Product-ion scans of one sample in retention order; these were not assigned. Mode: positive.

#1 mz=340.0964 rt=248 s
BIG PEAKS	285.0779 / 267.0673
MID-SIZE PEAKS	245.0488 / 55.9350
SMALL PEAKS	72.9374 / 90.9478 / 229.0525 / 266.0605 / 285.1080 / 165.9713 / 181.0895 / 284.0671 / 305.2291 / 91.0542 / 134.1502

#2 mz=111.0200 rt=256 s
BIG PEAKS	88.0043 / 70.9582 / 97.0095
MID-SIZE PEAKS	70.9421 / 88.9684 / 69.9343 / 89.0019 / 87.0040
SMALL PEAKS	55.0547 / 88.9526 / 55.9351 / 77.9989 / 55.0183 / 98.0073 / 83.0493 / 67.0546 / 56.9653 / 93.0699

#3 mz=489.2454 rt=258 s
BIG PEAKS	489.2485
MID-SIZE PEAKS	369.1955
SMALL PEAKS	466.4313 / 159.9513 / 77.0411

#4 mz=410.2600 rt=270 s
BIG PEAKS	410.2572
MID-SIZE PEAKS	369.1929 / 81.0699 / 125.0959 / 129.0546 / 107.8830 / 106.9567 / 109.1016 / 59.0447 / 78.0735
SMALL PEAKS	50.9521

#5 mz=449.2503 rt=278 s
BIG PEAKS	449.2507
SMALL PEAKS	405.2264 / 323.1481 / 146.1407 / 193.9936 / 235.7361 / 87.0680 / 276.8734 / 124.1152 / 125.9948 / 190.8187 / 61.9943 / 71.0858

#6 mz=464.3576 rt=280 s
BIG PEAKS	269.1753 / 279.1188 / 156.0386 / 139.9700 / 144.0946 / 97.0258 / 87.9810

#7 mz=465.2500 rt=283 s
BIG PEAKS	465.2454 / 403.2474
MID-SIZE PEAKS	447.2338 / 239.0889 / 229.1433
SMALL PEAKS	169.0474 / 324.8215 / 404.2451 / 426.9429 / 70.0160 / 69.0309

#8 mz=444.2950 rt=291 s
BIG PEAKS	444.2953
MID-SIZE PEAKS	151.1118 / 275.2013 / 100.1123 / 60.0448 / 81.0702 / 139.1119 / 99.0805 / 156.1388 / 282.7818 / 135.0643 / 112.9662
SMALL PEAKS	80.0239

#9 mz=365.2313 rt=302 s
BIG PEAKS	365.2297
MID-SIZE PEAKS	71.0857 / 273.1849 / 99.0803 / 291.1951 / 135.0801 / 109.0649 / 81.0700 / 67.0544 / 93.0698 / 91.0540 / 79.0543
SMALL PEAKS	107.0489 / 149.0957 / 175.1114 / 138.0547 / 57.0338 / 245.1898 / 85.0648 / 107.0852 / 131.0851 / 105.0697 / 161.0958 / 95.0853 / 119.0852 / 121.1009 / 193.1219 / 57.0702 / 347.2194 / 133.1008 / 147.1163 / 121.0644 / 145.1010 / 163.1109 / 309.2054 / 55.0182

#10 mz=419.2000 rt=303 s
BIG PEAKS	419.1952
SMALL PEAKS	105.0698 / 67.0547

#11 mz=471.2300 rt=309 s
BIG PEAKS	351.1839 / 229.0744 / 369.1942 / 333.1734 / 471.2338
MID-SIZE PEAKS	247.0855 / 269.1060 / 243.0901 / 213.0795 / 352.1892
SMALL PEAKS	425.2205 / 211.0648 / 285.0989 / 251.0954 / 370.1980 / 229.0958 / 255.0905 / 252.0936 / 231.0892 / 199.0640

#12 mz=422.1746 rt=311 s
BIG PEAKS	349.1455 / 367.1570
MID-SIZE PEAKS	348.1401
SMALL PEAKS	350.1499 / 72.9375 / 90.9476 / 335.1463 / 55.9348

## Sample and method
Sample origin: Mus musculus
Acquired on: Q Exactive
Study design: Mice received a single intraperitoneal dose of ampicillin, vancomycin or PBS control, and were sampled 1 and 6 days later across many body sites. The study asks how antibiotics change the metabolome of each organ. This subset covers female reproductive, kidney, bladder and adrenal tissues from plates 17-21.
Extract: methanol-water (1:1)
Sex: female
Material: kidney
Method: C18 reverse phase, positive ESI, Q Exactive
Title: ABX 3D Mouse Plates 17-21
